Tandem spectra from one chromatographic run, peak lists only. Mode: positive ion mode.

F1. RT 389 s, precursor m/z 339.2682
mz,intensity
109.102,177
141.022,152
193.124,223
202.122,169
217.202,131
220.137,135
227.147,177
248.144,143
315.179,232
321.255,653
337.109,253
337.230,160
337.260,223
339.265,999

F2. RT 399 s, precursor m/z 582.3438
mz,intensity
146.060,314
147.064,36
174.055,214
192.007,24
192.065,999
193.067,77
254.202,24
355.263,273
356.268,62
373.281,34
546.309,31
546.341,24
562.322,24
564.334,46

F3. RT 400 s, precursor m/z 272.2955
mz,intensity
97.106,45
127.141,45
134.996,41
161.091,58
194.063,49
228.047,120
230.082,62
242.139,70
249.004,49
250.147,88
257.189,64
261.224,45
270.314,56
272.295,999

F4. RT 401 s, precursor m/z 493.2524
mz,intensity
113.060,104
172.092,21
184.076,51
321.176,38
355.278,22
407.175,20
407.218,233
408.218,26
442.331,20
449.272,22
457.329,37
457.365,28
491.277,29
493.253,999

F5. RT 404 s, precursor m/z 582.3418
mz,intensity
146.061,725
187.147,128
192.065,999
205.099,138
252.270,167
286.065,136
325.133,128
355.258,260
356.265,138
515.302,351
516.313,142
561.310,384
564.341,192
579.396,130

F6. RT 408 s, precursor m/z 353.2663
mz,intensity
95.095,64
119.094,59
135.085,66
137.134,62
177.162,59
211.039,59
249.227,64
261.081,55
334.217,78
334.713,53
343.185,69
351.241,69
351.262,91
353.265,999

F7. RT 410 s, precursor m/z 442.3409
mz,intensity
98.984,178
155.010,999
173.022,185
177.165,107
189.163,113
229.047,528
269.248,128
367.221,80
388.312,177
388.812,74
397.315,97
423.328,67
425.377,202
440.364,95

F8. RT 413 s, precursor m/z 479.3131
mz,intensity
104.106,51
149.134,29
157.100,42
159.113,25
161.129,24
184.075,35
289.210,29
337.275,54
338.275,33
439.314,30
460.249,27
477.263,35
477.353,32
479.313,999

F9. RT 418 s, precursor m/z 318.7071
mz,intensity
97.990,87
135.117,87
177.167,89
230.151,88
248.163,111
294.159,105
295.167,259
295.683,96
304.699,87
306.171,196
307.196,999
307.701,444
316.199,250
318.703,87

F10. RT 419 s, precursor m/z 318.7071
mz,intensity
97.993,199
257.172,103
266.169,130
275.177,80
283.153,213
295.167,168
295.690,80
304.697,93
306.171,122
307.199,999
307.702,268
308.206,124
316.203,156
316.706,122

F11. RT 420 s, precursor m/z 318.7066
mz,intensity
97.990,83
135.119,78
230.148,74
239.158,102
248.155,144
257.170,128
266.175,207
286.684,204
295.691,158
304.693,83
307.201,999
307.701,347
316.204,309
316.709,88

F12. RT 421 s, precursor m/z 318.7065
mz,intensity
121.101,130
239.155,177
248.159,153
257.164,210
266.173,152
295.691,223
296.199,124
304.695,177
307.200,999
307.701,432
308.201,195
316.205,278
316.707,205
317.205,131

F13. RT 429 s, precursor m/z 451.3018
mz,intensity
155.009,439
173.022,91
179.049,117
187.148,49
229.048,92
271.088,49
274.010,45
313.276,310
357.171,46
381.232,95
417.341,51
431.861,51
436.274,138
451.305,999

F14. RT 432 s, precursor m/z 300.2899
mz,intensity
83.085,127
116.005,169
169.088,174
185.102,127
193.106,140
213.145,199
217.143,127
234.142,131
267.149,190
270.280,131
282.272,296
287.829,199
295.179,212
300.294,999

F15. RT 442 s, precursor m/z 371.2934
mz,intensity
97.070,159
109.101,240
121.105,197
133.105,187
147.110,230
175.147,168
241.143,168
269.200,168
270.281,240
271.275,168
319.689,159
351.191,178
355.262,211
371.296,999

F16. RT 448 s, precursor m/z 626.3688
mz,intensity
177.166,72
187.118,64
225.013,75
268.060,91
286.068,694
287.067,127
292.299,478
390.275,159
416.150,62
534.322,243
535.309,100
606.328,78
623.031,138
626.372,999

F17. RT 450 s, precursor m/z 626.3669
mz,intensity
145.048,81
157.101,93
243.027,103
286.068,556
287.070,84
292.301,403
310.311,95
390.272,108
534.321,378
535.316,79
623.040,160
623.294,84
623.360,90
626.367,999

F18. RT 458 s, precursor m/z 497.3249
mz,intensity
131.071,103
132.071,24
173.027,26
203.195,38
256.257,23
339.290,22
436.220,22
452.269,21
453.294,33
457.368,38
464.290,21
495.320,104
495.364,36
497.325,999

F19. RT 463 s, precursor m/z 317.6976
mz,intensity
121.101,94
139.022,118
153.007,88
203.144,122
244.161,152
256.154,144
293.187,88
303.694,219
306.158,109
306.191,999
306.688,282
307.194,127
315.189,292
315.698,191

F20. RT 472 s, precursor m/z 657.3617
mz,intensity
98.984,116
109.029,88
127.037,62
171.005,82
173.021,212
183.005,64
207.004,263
225.017,55
243.026,97
281.042,165
317.063,999
318.066,90
383.203,66
565.311,140

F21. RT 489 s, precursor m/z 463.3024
mz,intensity
133.098,18
135.119,13
137.128,12
151.076,26
156.078,13
177.163,29
189.098,10
189.157,12
205.132,11
337.157,11
389.286,10
425.333,14
427.316,13
463.301,999

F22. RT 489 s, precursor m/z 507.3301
mz,intensity
145.084,41
171.061,21
365.186,12
421.204,19
467.349,101
468.358,22
473.350,18
473.830,14
474.364,12
482.350,65
482.857,19
485.366,13
494.350,13
507.329,999

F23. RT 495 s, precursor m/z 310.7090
mz,intensity
107.085,68
123.118,83
211.141,67
231.159,171
240.165,628
249.169,486
287.690,69
292.265,321
293.263,67
296.701,125
299.201,999
299.702,302
300.199,86
308.206,226

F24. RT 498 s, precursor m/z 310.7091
mz,intensity
93.069,56
97.992,62
231.157,162
240.164,348
249.169,233
258.180,61
287.696,81
296.698,68
299.202,999
299.702,159
300.204,126
308.206,211
308.706,84
310.708,87

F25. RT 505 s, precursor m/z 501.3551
mz,intensity
111.913,26
166.067,21
175.148,27
187.153,20
262.188,23
263.191,25
294.028,21
317.203,26
337.231,21
433.485,24
467.317,21
499.325,201
499.376,86
501.357,999

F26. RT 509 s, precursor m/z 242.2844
mz,intensity
85.099,75
95.083,52
109.100,92
146.110,69
149.009,72
154.125,89
161.063,92
179.021,52
191.181,118
220.120,95
242.281,999

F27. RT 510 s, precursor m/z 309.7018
mz,intensity
111.119,143
175.146,127
189.162,108
230.151,207
239.154,649
248.160,353
257.166,329
295.691,296
298.193,999
298.693,186
299.203,153
307.198,526
307.703,176
308.198,221

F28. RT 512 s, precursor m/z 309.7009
mz,intensity
173.135,98
230.154,70
239.156,342
248.161,190
266.168,109
286.688,156
287.186,73
289.188,70
295.687,138
298.193,999
298.696,408
299.195,145
307.199,344
307.702,134

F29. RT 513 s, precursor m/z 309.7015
mz,intensity
97.990,58
121.100,62
230.150,55
239.157,449
248.162,220
257.164,84
286.689,136
295.688,132
298.194,999
298.693,417
299.195,62
307.200,334
307.696,120
309.700,92

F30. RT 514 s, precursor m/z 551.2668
mz,intensity
393.208,26
407.224,55
408.229,47
421.202,44
423.253,25
435.217,42
448.177,28
451.244,28
463.223,27
495.283,31
508.251,35
523.267,184
549.353,24
551.266,999

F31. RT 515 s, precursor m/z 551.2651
mz,intensity
313.283,48
406.200,32
407.219,41
423.256,32
435.215,39
438.229,33
450.240,32
495.288,35
507.239,29
508.245,40
523.265,159
524.273,50
549.352,48
551.264,999

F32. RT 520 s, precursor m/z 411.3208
mz,intensity
119.088,133
169.027,60
174.134,59
178.860,60
189.164,105
203.142,142
215.178,75
217.160,101
233.191,60
241.194,71
280.271,62
409.285,130
409.347,90
411.326,999

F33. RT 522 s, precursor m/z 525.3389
mz,intensity
131.068,32
142.026,88
145.085,151
189.161,21
280.746,20
281.073,25
337.117,27
389.201,22
445.323,20
465.333,163
466.325,44
522.330,43
522.845,42
525.340,999

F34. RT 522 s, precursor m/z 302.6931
mz,intensity
97.988,112
121.099,110
143.041,121
159.120,97
250.157,114
259.163,226
280.177,213
288.682,193
291.186,999
291.688,576
292.188,309
300.187,248
300.694,92
301.191,94

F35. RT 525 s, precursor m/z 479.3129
mz,intensity
97.101,30
109.096,31
114.043,30
137.065,32
165.097,32
255.178,31
287.200,50
317.212,42
327.185,38
395.258,30
430.329,30
439.329,31
477.290,43
479.312,999

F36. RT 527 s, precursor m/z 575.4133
mz,intensity
118.088,19
145.084,32
169.058,26
276.064,45
311.173,22
313.269,45
414.298,25
447.221,28
448.221,30
506.226,21
511.296,21
527.346,20
535.272,315
575.414,999

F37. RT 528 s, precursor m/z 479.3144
mz,intensity
131.005,62
153.030,84
195.047,68
301.186,68
308.329,64
312.116,66
342.385,93
375.114,64
441.352,68
459.336,86
460.354,68
477.224,99
477.348,111
479.313,999

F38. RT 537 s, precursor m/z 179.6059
mz,intensity
93.071,103
107.085,74
122.087,82
145.095,74
147.119,103
149.097,148
149.130,99
151.072,95
168.100,999
168.193,53
177.103,757
178.104,140

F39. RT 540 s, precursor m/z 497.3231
mz,intensity
98.984,292
104.981,76
155.009,999
156.015,128
173.021,437
229.046,663
261.129,69
285.177,65
325.308,65
423.285,79
439.334,60
478.234,65
495.338,95
497.325,844

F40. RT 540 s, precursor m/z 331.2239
mz,intensity
77.004,90
85.102,87
139.109,94
154.944,130
185.157,84
190.962,114
228.936,100
272.181,94
277.149,87
282.117,114
286.154,117
295.018,120
329.160,150
331.220,999

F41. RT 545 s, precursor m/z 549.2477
mz,intensity
131.071,387
155.008,63
219.174,55
267.060,58
405.210,43
418.183,47
419.192,56
421.247,89
433.203,84
434.215,59
493.265,67
521.256,204
522.262,95
549.250,999

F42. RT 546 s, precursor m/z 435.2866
mz,intensity
81.072,74
83.086,48
95.085,49
112.999,388
121.103,40
135.118,38
137.131,43
169.026,999
185.022,36
187.036,269
203.180,46
249.253,32
305.281,48
435.284,154

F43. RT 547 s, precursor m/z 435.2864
mz,intensity
95.085,79
97.104,60
109.101,48
112.999,302
123.119,35
169.026,999
170.030,29
185.019,30
187.036,418
189.161,29
191.180,89
203.179,87
249.259,32
435.288,205

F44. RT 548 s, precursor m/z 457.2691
mz,intensity
147.119,42
175.151,65
189.169,58
191.181,37
203.182,135
217.186,32
231.208,33
404.290,40
411.356,170
439.354,103
455.242,189
455.315,93
455.371,38
457.270,999

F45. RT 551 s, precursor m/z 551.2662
mz,intensity
131.069,119
270.281,65
408.230,37
422.245,46
435.224,61
463.211,44
495.277,64
523.272,153
524.276,48
548.356,60
548.468,244
549.252,63
549.466,65
551.264,999

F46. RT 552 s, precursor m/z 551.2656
mz,intensity
131.071,97
219.174,122
270.282,69
407.219,67
408.232,52
423.253,52
435.217,93
495.278,75
523.268,117
524.269,75
548.471,212
549.245,58
549.467,127
551.266,999

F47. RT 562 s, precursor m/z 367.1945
mz,intensity
95.087,136
158.020,210
193.097,127
233.178,166
235.059,161
299.189,195
307.129,132
317.202,999
318.202,366
335.206,185
346.234,136
347.312,146
365.135,180
367.198,979

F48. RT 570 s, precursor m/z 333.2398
mz,intensity
85.099,45
93.070,45
98.059,47
119.083,61
149.053,51
163.137,49
189.118,51
226.247,59
246.902,51
266.010,47
275.711,61
308.904,51
319.199,79
333.238,999

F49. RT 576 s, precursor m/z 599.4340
mz,intensity
87.040,17
140.069,49
164.025,16
236.956,15
319.195,149
320.195,41
337.133,17
337.204,999
338.209,151
340.292,27
355.217,135
356.206,37
360.227,43
599.435,126

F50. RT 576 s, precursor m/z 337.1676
mz,intensity
109.101,91
133.099,94
169.014,122
170.995,147
174.992,150
176.997,125
189.006,272
197.046,144
213.020,100
225.039,140
265.035,94
319.197,112
319.295,100
337.167,999

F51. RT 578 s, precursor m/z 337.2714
mz,intensity
123.013,26
151.096,23
193.006,25
241.075,37
251.166,22
278.136,25
280.688,21
289.262,32
316.675,24
319.189,39
335.131,22
335.217,72
335.264,30
337.271,999

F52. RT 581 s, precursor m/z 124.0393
mz,intensity
102.970,40
124.038,999

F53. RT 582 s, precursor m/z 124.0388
mz,intensity
116.971,40
124.039,999

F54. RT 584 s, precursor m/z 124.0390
mz,intensity
123.054,384
123.094,32
123.996,34
124.039,999
124.086,182

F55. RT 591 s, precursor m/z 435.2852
mz,intensity
113.000,626
123.043,229
169.025,999
185.020,105
187.034,150
187.094,117
195.058,108
204.007,108
361.204,117
410.282,108
416.318,120
417.348,123
433.280,144
435.287,150

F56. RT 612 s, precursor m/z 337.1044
mz,intensity
164.997,92
166.097,84
268.281,88
294.084,106
298.314,97
308.891,92
319.163,154
321.208,88
321.321,128
322.315,97
334.907,92
335.129,106
335.275,101
337.105,999

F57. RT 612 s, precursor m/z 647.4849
mz,intensity
166.131,42
178.175,50
229.047,60
333.238,77
337.186,45
337.235,999
338.207,59
338.233,276
339.246,60
357.230,66
363.285,120
551.949,45
645.457,92
647.486,780

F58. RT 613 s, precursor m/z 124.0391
mz,intensity
123.056,225
123.114,44
124.039,999
124.083,140

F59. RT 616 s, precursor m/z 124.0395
mz,intensity
80.050,36
124.039,999

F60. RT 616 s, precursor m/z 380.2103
mz,intensity
140.985,228
155.033,151
185.011,404
185.068,175
189.006,396
203.023,232
205.016,208
339.183,159
341.185,184
355.201,184
357.194,999
359.190,339
360.193,228
378.281,228

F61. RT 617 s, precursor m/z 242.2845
mz,intensity
85.102,158
114.951,45
187.015,52
200.205,45
242.288,999

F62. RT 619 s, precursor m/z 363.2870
mz,intensity
123.048,138
135.116,93
139.107,130
148.999,112
153.105,138
160.126,86
169.012,104
177.115,93
321.053,86
321.211,153
339.220,645
355.158,157
357.230,440
363.291,999

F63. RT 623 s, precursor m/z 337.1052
mz,intensity
97.103,112
112.082,146
169.073,82
203.020,108
219.053,138
232.878,86
248.917,146
271.108,116
277.139,95
291.061,90
321.316,103
335.212,95
335.260,95
337.103,999

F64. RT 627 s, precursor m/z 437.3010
mz,intensity
101.060,42
112.996,122
153.169,57
169.026,999
170.031,63
186.890,48
187.033,45
249.258,87
325.313,76
351.328,46
404.256,39
419.396,63
422.092,42
437.296,135

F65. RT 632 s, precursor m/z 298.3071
mz,intensity
97.102,15
178.061,10
186.193,10
239.237,14
255.143,10
256.223,32
256.264,999
257.265,124
296.292,20
298.307,225

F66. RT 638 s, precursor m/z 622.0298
mz,intensity
194.955,89
267.937,89
269.948,160
277.222,145
290.925,125
450.769,109
461.258,112
475.884,86
618.548,99
619.355,158
619.435,94
620.372,112
620.470,114
622.031,999

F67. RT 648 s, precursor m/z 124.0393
mz,intensity
122.023,63
124.039,999

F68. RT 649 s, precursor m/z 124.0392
mz,intensity
123.056,156
124.004,43
124.040,804
124.087,999

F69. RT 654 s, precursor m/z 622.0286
mz,intensity
159.101,141
218.148,141
222.097,257
297.919,156
329.954,141
349.966,222
397.386,318
398.386,187
540.012,131
600.447,156
619.362,691
619.490,242
620.366,146
622.038,999

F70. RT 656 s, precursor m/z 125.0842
mz,intensity
116.970,261
125.087,999

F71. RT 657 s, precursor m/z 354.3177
mz,intensity
91.933,109
107.090,109
108.055,158
125.103,115
130.997,112
131.088,211
159.111,175
161.070,109
252.278,105
313.297,208
314.294,158
331.301,623
332.299,168
354.320,999

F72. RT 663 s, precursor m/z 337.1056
mz,intensity
81.069,33
84.952,29
111.113,36
118.959,27
151.119,31
213.890,27
243.078,27
271.122,27
271.181,37
298.311,999
298.951,32
299.313,108
335.261,49
337.106,245

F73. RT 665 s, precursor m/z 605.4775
mz,intensity
87.044,61
184.072,54
200.039,46
236.990,66
287.158,64
307.222,193
397.404,48
398.389,77
458.840,61
486.163,50
561.380,61
585.364,48
603.403,220
605.480,999

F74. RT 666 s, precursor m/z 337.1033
mz,intensity
83.084,54
110.067,99
140.984,54
151.140,51
161.872,40
177.088,37
218.899,56
297.315,82
298.310,999
299.318,183
335.216,85
335.261,59

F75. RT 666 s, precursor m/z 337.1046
mz,intensity
139.090,87
142.123,81
166.157,58
185.063,61
195.098,95
256.267,61
298.223,104
298.309,999
299.034,66
299.321,58
317.324,64
327.194,58
335.219,115
337.107,419

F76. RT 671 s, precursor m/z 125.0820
mz,intensity
84.960,103
96.088,92
115.966,99
116.972,385
120.982,61
125.080,999

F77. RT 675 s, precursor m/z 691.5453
mz,intensity
227.142,106
245.154,153
273.189,55
283.261,55
299.255,58
337.258,82
355.263,999
356.265,275
373.277,184
374.277,84
381.064,51
389.263,56
688.960,66
689.446,73

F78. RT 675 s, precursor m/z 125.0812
mz,intensity
115.962,96
116.973,288
120.964,198
125.084,999

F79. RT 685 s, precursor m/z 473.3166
mz,intensity
173.041,139
249.068,366
299.258,66
305.132,318
306.133,114
328.188,36
361.152,49
361.195,776
362.198,136
417.252,450
418.258,45
471.137,36
471.326,135
473.318,999

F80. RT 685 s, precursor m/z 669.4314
mz,intensity
81.032,36
87.045,51
173.132,23
175.124,24
200.127,20
225.080,22
287.192,36
495.302,22
500.074,20
596.393,20
646.930,42
666.954,140
667.460,129
669.431,999

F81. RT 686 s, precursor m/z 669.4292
mz,intensity
81.033,26
87.044,111
203.134,41
229.135,30
337.268,26
357.126,26
417.249,35
625.704,29
646.421,57
656.261,32
666.472,30
666.950,254
667.458,115
669.430,999

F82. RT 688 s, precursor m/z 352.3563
mz,intensity
129.104,72
184.076,100
204.856,72
230.928,75
274.026,81
281.289,72
303.150,41
310.303,69
310.346,56
331.916,50
350.317,41
352.357,999

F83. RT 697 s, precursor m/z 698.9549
mz,intensity
87.046,129
95.089,32
140.066,25
145.085,35
175.135,29
200.135,25
417.242,32
482.822,29
675.964,35
691.598,29
695.974,255
696.477,236
696.976,130
698.954,999

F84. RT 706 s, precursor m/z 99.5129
mz,intensity
92.945,440
97.010,999
97.511,339
99.513,559

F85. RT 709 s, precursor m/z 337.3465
mz,intensity
98.104,56
109.101,61
121.060,63
123.115,50
179.164,52
196.842,54
204.892,63
229.131,56
238.288,74
249.259,77
253.196,61
298.308,120
330.876,61
337.345,999

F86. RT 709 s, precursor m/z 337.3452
mz,intensity
83.085,53
85.066,75
95.079,56
109.099,67
165.136,88
169.098,64
227.037,48
285.927,64
309.891,75
315.862,93
320.239,85
334.219,61
335.193,91
337.346,999

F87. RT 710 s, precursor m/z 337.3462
mz,intensity
82.074,129
82.947,82
85.099,111
86.103,68
113.135,82
162.906,104
167.143,100
197.130,86
303.299,86
318.272,132
320.354,79
335.150,97
335.322,115
337.349,999

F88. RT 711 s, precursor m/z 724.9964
mz,intensity
87.044,480
229.149,177
538.525,594
539.513,193
557.539,155
559.550,234
675.940,158
704.473,221
704.975,266
721.597,139
722.436,183
722.510,158
723.014,262
725.000,999

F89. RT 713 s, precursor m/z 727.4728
mz,intensity
81.030,35
87.044,128
200.122,35
538.518,33
704.487,52
704.976,36
724.523,25
724.818,37
724.996,188
725.500,247
725.810,24
725.852,32
725.968,34
727.475,999

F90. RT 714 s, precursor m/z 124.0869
mz,intensity
115.967,94
124.087,999

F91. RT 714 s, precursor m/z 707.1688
mz,intensity
87.045,612
88.047,221
117.090,299
175.136,523
184.071,228
299.080,197
313.273,241
361.028,184
371.107,377
372.100,340
431.079,187
704.502,238
705.215,194
707.170,999

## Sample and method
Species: Mus musculus
Mass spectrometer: maXis
Sample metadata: material: cecum
Data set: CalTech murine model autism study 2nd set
